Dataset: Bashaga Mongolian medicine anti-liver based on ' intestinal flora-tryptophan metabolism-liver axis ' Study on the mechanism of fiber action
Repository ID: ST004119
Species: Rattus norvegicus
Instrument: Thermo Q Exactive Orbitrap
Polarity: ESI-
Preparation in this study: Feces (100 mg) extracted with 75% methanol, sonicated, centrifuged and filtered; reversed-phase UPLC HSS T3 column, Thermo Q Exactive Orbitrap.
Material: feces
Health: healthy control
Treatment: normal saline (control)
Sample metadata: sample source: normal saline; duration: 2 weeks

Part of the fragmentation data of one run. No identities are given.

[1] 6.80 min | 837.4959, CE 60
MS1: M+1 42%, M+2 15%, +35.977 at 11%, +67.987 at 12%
90.128;90%
95.093;83%
361.156;89%
428.670;100%

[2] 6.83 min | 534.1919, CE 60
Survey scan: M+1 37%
61.987;100%
96.057;58%
134.870;53%
186.112;57%
245.002;59%
399.190;56%

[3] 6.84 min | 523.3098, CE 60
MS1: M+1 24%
78.958;8%
79.956;14%
87.876;6%
95.925;6%
96.959;100%
128.956;7%
176.036;7%
205.074;7%
373.696;7%
400.962;8%

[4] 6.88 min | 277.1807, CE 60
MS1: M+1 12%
59.012;41%
62.133;36%
73.598;39%
92.341;100%
92.346;44%
110.837;32%
121.184;31%
122.191;36%
153.342;40%
199.466;41%

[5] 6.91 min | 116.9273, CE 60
99.924;100%
100.924;11%
116.927;14%

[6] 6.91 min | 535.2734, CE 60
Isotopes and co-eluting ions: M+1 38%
61.987;7%
64.072;6%
79.956;29%
96.959;100%
285.739;8%
425.364;8%

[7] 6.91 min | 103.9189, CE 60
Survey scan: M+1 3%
73.966;21%
87.924;53%
95.988;21%
103.919;100%

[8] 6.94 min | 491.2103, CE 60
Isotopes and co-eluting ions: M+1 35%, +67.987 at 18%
61.987;100%
77.991;65%
182.983;66%
216.199;66%
257.816;77%
263.042;76%
280.059;63%
375.773;70%
436.249;74%
488.942;85%

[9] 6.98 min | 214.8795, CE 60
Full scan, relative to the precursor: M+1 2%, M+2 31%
61.987;57%
122.893;100%
144.008;13%

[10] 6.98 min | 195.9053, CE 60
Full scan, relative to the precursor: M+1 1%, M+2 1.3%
61.987;20%
103.919;100%
160.841;98%

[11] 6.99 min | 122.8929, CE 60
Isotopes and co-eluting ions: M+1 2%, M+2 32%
61.987;100%
94.040;89%
112.367;83%

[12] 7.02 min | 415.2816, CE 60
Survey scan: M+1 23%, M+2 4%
55.030;41%
74.023;48%
87.055;100%
90.884;44%
99.055;59%
120.053;42%

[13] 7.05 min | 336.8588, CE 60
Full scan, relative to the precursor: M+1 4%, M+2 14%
112.115;82%
131.002;100%
237.250;81%
282.033;88%

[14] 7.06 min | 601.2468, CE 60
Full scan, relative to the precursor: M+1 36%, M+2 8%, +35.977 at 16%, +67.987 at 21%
99.924;100%
207.952;66%
306.893;82%
311.687;79%
327.043;75%
345.868;72%

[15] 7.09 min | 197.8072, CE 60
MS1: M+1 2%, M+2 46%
61.987;34%
103.919;6%
104.920;4%
160.841;41%
162.838;100%

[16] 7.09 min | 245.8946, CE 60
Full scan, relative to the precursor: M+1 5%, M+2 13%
61.987;100%

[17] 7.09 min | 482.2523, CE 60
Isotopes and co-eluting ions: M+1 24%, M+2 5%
78.958;100%
95.951;4%
96.959;19%

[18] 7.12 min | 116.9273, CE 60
99.924;100%
100.925;9%
116.927;14%

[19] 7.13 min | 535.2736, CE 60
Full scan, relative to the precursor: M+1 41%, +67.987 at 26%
79.956;38%
96.959;100%
322.374;25%
348.284;24%

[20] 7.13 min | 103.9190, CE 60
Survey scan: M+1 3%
57.378;19%
58.156;21%
77.612;20%
80.678;21%
87.924;34%
92.340;81%
92.346;46%
103.919;100%

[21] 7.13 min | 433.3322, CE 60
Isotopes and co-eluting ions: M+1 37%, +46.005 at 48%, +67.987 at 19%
65.320;36%
80.661;37%
84.394;37%
89.517;39%
92.340;84%
92.345;100%
115.758;45%
131.182;45%
140.557;43%

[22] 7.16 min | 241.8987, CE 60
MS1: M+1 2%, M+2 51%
61.987;24%
92.344;4%
103.919;100%

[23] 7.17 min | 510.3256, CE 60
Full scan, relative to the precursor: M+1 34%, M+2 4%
57.892;22%
60.911;22%
65.024;23%
78.957;100%
83.991;28%
96.959;30%
190.033;24%
207.229;28%
316.336;24%

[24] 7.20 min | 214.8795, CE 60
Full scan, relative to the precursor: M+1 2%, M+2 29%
61.987;80%
122.893;100%
144.008;12%

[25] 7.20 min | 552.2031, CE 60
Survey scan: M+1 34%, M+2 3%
78.958;100%
99.925;6%
173.070;7%
424.726;7%

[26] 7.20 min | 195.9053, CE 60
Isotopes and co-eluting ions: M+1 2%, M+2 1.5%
61.987;18%
103.919;63%
160.841;100%

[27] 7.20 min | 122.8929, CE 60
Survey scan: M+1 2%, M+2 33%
50.771;72%
72.704;77%
99.032;100%
99.886;85%

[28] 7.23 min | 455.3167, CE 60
78.958;100%
80.962;9%
319.081;5%
350.993;5%
415.915;5%

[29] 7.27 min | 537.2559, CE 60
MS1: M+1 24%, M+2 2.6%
53.911;4%
61.987;100%
78.958;84%
96.959;19%
117.975;4%
512.012;5%

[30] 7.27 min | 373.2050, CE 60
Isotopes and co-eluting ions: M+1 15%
79.956;100%

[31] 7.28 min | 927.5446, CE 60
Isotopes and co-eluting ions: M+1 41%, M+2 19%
78.958;100%
85.905;5%
101.969;6%
165.117;6%
206.952;6%

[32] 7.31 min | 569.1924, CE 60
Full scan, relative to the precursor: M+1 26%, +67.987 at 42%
78.958;100%
96.958;11%
106.080;8%
238.212;10%
350.222;10%
370.308;10%
495.506;12%
534.912;11%

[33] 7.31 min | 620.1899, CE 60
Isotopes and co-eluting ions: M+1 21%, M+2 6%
72.989;18%
74.051;21%
78.958;100%
152.933;17%
500.911;22%
521.111;25%
556.277;24%
617.953;27%

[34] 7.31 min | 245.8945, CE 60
61.987;100%

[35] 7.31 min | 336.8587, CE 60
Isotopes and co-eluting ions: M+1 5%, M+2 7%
60.022;100%
62.982;87%
71.094;93%
87.123;98%
167.890;93%
283.177;100%

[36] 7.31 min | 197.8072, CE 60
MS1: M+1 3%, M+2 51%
61.987;7%
160.841;40%
162.838;100%

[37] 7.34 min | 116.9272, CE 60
99.924;100%
100.925;12%
116.927;14%

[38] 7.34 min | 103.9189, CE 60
59.519;18%
69.760;19%
82.088;15%
86.289;18%
87.924;85%
92.342;35%
103.919;100%

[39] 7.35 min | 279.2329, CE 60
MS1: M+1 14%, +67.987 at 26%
57.033;26%
63.409;13%
64.718;14%
92.341;100%
92.347;26%
105.514;17%
106.774;14%
128.728;15%
177.569;14%
240.005;16%

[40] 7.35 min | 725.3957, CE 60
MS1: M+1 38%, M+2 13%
57.974;68%
61.037;76%
147.891;79%
294.257;83%
361.694;100%
534.057;96%

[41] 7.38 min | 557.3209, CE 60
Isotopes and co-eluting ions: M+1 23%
61.987;100%

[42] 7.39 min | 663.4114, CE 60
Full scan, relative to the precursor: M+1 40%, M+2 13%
78.957;100%
125.936;54%
148.186;59%
187.077;55%
266.981;58%
384.797;58%
554.416;51%

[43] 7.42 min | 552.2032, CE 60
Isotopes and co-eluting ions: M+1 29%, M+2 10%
61.987;19%
78.958;100%
80.923;13%
81.884;13%
83.109;14%
106.946;13%
344.021;16%
461.058;17%
488.551;20%
529.983;19%

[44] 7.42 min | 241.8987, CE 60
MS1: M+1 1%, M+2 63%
61.987;24%
103.919;100%

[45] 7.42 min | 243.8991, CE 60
61.987;100%

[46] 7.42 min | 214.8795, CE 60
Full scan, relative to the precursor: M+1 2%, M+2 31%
61.987;78%
72.958;5%
81.965;4%
116.927;6%
122.893;100%
144.008;42%

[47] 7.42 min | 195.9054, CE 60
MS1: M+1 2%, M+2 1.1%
61.987;7%
103.919;21%
160.841;100%

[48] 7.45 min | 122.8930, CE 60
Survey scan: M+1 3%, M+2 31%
55.902;96%
85.068;100%
93.910;100%
96.127;100%

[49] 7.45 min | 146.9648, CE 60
61.987;100%
87.924;5%

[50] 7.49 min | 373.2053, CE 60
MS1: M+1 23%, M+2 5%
79.956;100%

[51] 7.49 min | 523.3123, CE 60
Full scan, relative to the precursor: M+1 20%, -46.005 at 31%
78.958;100%
106.095;64%
189.960;69%
251.918;66%
302.953;70%
470.173;75%

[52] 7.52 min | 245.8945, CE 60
61.987;100%

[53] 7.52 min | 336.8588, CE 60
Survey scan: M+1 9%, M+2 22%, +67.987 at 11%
67.669;13%
83.978;13%
88.987;14%
92.343;100%
99.385;16%
109.756;17%
132.385;16%
270.241;16%

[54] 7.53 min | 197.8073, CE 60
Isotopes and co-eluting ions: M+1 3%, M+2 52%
61.987;17%
160.841;48%
162.838;100%

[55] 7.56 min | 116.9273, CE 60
99.924;100%
100.925;12%
116.927;15%

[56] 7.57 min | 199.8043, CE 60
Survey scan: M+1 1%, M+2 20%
61.987;15%
99.924;49%
145.063;7%
162.838;98%
164.835;100%

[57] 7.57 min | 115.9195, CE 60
99.924;100%
115.919;8%

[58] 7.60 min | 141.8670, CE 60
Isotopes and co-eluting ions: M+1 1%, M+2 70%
66.398;89%
86.898;100%

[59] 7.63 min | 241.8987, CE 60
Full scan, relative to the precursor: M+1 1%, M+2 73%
61.987;18%
103.919;100%

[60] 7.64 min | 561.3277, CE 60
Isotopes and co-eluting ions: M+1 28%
72.980;76%
147.045;74%
184.922;87%
216.228;89%
344.060;90%
446.211;100%
472.829;85%
